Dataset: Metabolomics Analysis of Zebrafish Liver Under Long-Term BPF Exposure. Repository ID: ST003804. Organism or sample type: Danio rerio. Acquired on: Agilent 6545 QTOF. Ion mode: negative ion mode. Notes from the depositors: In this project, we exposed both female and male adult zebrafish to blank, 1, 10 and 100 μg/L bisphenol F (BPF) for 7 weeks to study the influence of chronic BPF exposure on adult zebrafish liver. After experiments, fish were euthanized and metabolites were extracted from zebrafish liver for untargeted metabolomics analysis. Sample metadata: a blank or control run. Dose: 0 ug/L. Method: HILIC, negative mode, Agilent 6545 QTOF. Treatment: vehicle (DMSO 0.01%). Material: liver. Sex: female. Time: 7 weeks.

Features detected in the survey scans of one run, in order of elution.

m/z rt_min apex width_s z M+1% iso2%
385.1 6.16 4.6e2 5 - - -
239.1 6.18 4.3e2 7 - - -
279.0 6.21 5.5e2 11 - - -
358.0 6.23 7.3e2 6 - - -
82.0 6.25 4.4e2 8 - - -
501.0 6.25 4.3e2 6 - - -
999.1 6.25 3.7e2 8 - - -
874.1 6.26 5.1e2 11 - - -
374.0 6.26 4.8e2 7 - - -
111.9 6.26 3.8e2 6 - - -
749.1 6.28 5.7e2 11 - - -
264.1 6.30 4.4e2 21 - - -
209.0 6.36 5.8e2 8 - - -
404.1 6.38 3.3e2 5 - - -
401.9 6.38 3.3e2 5 - - -
121.0 6.40 3.0e2 24 - - -
376.0 6.41 6.3e2 6 - - -
135.9 6.41 5.3e2 5 - - -
171.0 6.41 4.4e2 28 - - -
101.0 6.41 2.6e2 8 - - -
365.1 6.45 3.0e2 4 - - -
245.1 6.48 4.0e2 7 - - -
187.0 6.50 6.5e2 8 - - -
128.0 6.50 4.9e2 8 - - -
321.0 6.50 4.3e2 6 - - -
258.9 6.50 3.5e2 29 - - -
288.1 6.50 3.4e2 6 - - -
313.1 6.51 4.7e2 4 - - -
397.0 6.51 2.8e2 5 - - -
85.0 6.53 2.9e2 14 - - -
560.9 6.53 2.7e2 20 - - -
159.0 6.56 5.3e2 9 - - -
286.0 6.60 5.2e2 5 - - -
114.0 6.60 3.2e2 4 - - -
383.0 6.60 2.5e2 6 - - -
89.0 6.61 5.7e2 5 - - -
113.0 6.61 4.7e2 17 - - -
377.1 6.63 3.8e2 14 - - -
310.9 6.65 7.1e2 15 - - -
135.0 6.65 3.2e2 19 - - -
